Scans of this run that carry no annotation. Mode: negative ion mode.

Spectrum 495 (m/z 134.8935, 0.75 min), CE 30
strong (>30%): 134.8935
weak (<5%): 79.9724

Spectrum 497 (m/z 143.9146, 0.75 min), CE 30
strong (>30%): 99.9246
medium (5-30%): 143.9149

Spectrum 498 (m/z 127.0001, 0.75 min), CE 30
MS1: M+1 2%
strong (>30%): 76.4753 85.1540

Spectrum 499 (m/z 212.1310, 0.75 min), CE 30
strong (>30%): 141.0004 146.0964 148.1121
medium (5-30%): 92.0492 134.0271 136.0426 156.0114 212.1339

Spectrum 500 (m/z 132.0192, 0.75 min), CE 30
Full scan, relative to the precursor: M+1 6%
strong (>30%): 77.0133 84.7626 91.0286

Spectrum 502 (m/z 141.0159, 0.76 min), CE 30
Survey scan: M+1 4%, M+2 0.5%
strong (>30%): 114.0086 141.0198
medium (5-30%): 91.9015

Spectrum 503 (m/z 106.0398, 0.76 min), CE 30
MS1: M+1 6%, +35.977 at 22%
strong (>30%): 106.0400
weak (<5%): 79.0283

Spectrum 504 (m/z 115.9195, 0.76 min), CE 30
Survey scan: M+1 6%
strong (>30%): 89.0134 115.9194
medium (5-30%): 94.9590 97.9179 99.9247

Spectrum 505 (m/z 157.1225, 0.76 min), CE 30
strong (>30%): 113.9250 157.1225
medium (5-30%): 98.9379 130.0399
weak (<5%): 89.0131 114.9331 116.0241

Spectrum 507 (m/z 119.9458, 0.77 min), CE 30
strong (>30%): 79.0291 103.9377 104.1296 110.0535

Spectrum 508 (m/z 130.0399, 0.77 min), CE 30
strong (>30%): 130.0404
medium (5-30%): 70.6908 71.7357 89.0133 101.4395 122.9066

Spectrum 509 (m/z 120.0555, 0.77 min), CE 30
strong (>30%): 120.0557
medium (5-30%): 100.6620

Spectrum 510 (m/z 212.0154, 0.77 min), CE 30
strong (>30%): 146.0965 148.1121
medium (5-30%): 92.0493 136.0428 141.0005 156.0117

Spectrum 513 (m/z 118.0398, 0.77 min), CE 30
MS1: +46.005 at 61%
strong (>30%): 91.0288 100.9247 118.0398

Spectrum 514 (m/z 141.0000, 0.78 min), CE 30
strong (>30%): 71.6363 87.2570 114.0087 126.4656

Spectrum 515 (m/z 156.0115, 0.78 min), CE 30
strong (>30%): 92.0493 156.0115
weak (<5%): 79.9799 129.0442

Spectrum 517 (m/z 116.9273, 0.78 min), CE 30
strong (>30%): 116.9272
medium (5-30%): 99.9246

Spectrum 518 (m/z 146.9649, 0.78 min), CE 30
strong (>30%): 72.9439 125.9542

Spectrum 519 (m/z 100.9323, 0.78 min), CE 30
strong (>30%): 100.9322
weak (<5%): 89.0351

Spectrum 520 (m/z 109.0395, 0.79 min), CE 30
strong (>30%): 109.0394
medium (5-30%): 82.0284 90.8663

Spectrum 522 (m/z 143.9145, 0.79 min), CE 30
strong (>30%): 99.9246
medium (5-30%): 143.9148

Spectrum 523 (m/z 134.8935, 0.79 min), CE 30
strong (>30%): 134.8935
weak (<5%): 75.9588 99.9245

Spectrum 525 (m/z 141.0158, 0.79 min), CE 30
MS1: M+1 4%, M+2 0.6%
strong (>30%): 72.0500 80.7895 141.0193

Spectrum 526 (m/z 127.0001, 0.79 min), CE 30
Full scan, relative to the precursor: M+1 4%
strong (>30%): 97.1184

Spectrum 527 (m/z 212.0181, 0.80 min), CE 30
strong (>30%): 92.0493 146.0965 148.1122
medium (5-30%): 136.0426 141.0004 156.0113

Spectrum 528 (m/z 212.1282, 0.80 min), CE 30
strong (>30%): 92.0493 141.0005 146.0966 148.1122
medium (5-30%): 134.0267 136.0426 156.0117

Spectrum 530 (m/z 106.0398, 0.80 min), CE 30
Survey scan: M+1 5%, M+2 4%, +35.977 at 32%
strong (>30%): 106.0398
weak (<5%): 75.0864 79.9768 90.0084

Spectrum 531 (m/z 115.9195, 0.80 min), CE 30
strong (>30%): 89.0132 99.9246 115.9195
medium (5-30%): 70.9191 112.1494

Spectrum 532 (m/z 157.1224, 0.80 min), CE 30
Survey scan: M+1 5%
strong (>30%): 113.9251 157.1225
medium (5-30%): 98.9381 130.0399
weak (<5%): 93.0530

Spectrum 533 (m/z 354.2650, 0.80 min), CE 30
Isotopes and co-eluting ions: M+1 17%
strong (>30%): 123.1437 174.9628 192.8410 220.8124

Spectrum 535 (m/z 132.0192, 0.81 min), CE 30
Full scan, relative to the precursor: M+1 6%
strong (>30%): 77.0132 88.0388 91.0287

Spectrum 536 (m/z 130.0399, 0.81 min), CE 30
strong (>30%): 89.0133 130.0399
medium (5-30%): 88.8906

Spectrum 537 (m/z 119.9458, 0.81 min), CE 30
strong (>30%): 120.0556
medium (5-30%): 119.9228 120.0190

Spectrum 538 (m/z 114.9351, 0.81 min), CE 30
strong (>30%): 114.9345
weak (<5%): 75.9127 91.9643 97.9302

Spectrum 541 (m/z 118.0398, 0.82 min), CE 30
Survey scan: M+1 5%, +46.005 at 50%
strong (>30%): 91.0290 100.9247 118.0395

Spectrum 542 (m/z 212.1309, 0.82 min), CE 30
strong (>30%): 92.0493 141.0005 146.0965 148.1121
medium (5-30%): 134.0271 136.0428 156.0115

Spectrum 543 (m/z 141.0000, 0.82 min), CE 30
strong (>30%): 71.4286 78.3240 84.3067 108.3143 135.5060 135.6982

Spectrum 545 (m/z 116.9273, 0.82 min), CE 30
strong (>30%): 116.9272
medium (5-30%): 99.9246
weak (<5%): 90.0085

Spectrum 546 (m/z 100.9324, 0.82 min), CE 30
strong (>30%): 99.9246 100.9322
medium (5-30%): 100.9246

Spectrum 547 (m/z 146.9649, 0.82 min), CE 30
strong (>30%): 71.0864 81.8930 82.9294 85.0077 92.9231 93.0544 97.8691 110.0013 115.0564 119.8862 120.1400 128.9177 133.8977 134.9205

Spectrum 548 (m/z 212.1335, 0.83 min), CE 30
strong (>30%): 92.0494 141.0003 146.0966 148.1121
medium (5-30%): 136.0428 156.0114

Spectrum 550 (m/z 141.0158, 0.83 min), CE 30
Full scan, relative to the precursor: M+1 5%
strong (>30%): 84.9528 141.0194

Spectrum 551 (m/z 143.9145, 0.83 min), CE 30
strong (>30%): 99.9246
medium (5-30%): 143.9146

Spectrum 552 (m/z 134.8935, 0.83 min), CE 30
strong (>30%): 134.8936
weak (<5%): 71.0140 99.9245

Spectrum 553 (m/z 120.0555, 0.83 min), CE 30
strong (>30%): 120.0556
medium (5-30%): 119.9228 120.0187

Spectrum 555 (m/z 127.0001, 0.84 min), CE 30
strong (>30%): 100.4123 112.4565

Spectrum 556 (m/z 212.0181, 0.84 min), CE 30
strong (>30%): 146.0965 148.1121
medium (5-30%): 92.0493 134.0270 136.0427 141.0003 156.0115

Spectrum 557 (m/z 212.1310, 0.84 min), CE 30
strong (>30%): 146.0965 148.1121
medium (5-30%): 92.0493 134.0268 136.0426 141.0003 156.0116

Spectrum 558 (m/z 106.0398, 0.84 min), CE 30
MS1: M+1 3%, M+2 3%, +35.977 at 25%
strong (>30%): 106.0399
weak (<5%): 70.3467 86.9936

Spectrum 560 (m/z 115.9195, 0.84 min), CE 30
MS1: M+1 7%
strong (>30%): 89.0134 99.9245 115.9195

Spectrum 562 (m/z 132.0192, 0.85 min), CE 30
strong (>30%): 91.0289 126.0434

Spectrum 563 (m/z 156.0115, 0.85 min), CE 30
strong (>30%): 92.0493 156.0114
weak (<5%): 78.9722 129.0441

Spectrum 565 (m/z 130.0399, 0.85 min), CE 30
strong (>30%): 130.0397
medium (5-30%): 79.6928 85.1696 89.0131 113.2285

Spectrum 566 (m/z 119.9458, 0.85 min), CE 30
strong (>30%): 120.0555
medium (5-30%): 119.0468 119.9234 120.0188 120.0276

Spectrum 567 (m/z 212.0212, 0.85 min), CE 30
strong (>30%): 146.0965 148.1121
medium (5-30%): 92.0492 134.0269 136.0427 141.0002 156.0117

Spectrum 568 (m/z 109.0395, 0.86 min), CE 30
strong (>30%): 82.0285 109.0398

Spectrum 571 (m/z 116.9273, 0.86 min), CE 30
strong (>30%): 116.9272
medium (5-30%): 99.9246

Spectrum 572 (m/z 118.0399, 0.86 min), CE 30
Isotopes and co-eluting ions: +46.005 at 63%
strong (>30%): 91.0287 100.9244 118.0397
medium (5-30%): 95.0195

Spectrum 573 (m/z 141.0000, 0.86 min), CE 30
strong (>30%): 76.1615

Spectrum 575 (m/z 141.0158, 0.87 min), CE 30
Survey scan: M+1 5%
strong (>30%): 73.1462 124.3693 141.0194

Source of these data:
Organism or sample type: Homo sapiens
Instrument: Thermo Q Exactive HF hybrid Orbitrap
Study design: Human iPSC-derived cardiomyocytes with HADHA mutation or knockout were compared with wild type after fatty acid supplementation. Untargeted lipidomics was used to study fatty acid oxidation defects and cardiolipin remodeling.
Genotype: HADHA mutant
Treatment: fatty acid supplementation
Material: iPSC-derived cardiomyocytes
Time: 12 days
Method: reversed phase C18, negative mode
Mass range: lowmz
Project: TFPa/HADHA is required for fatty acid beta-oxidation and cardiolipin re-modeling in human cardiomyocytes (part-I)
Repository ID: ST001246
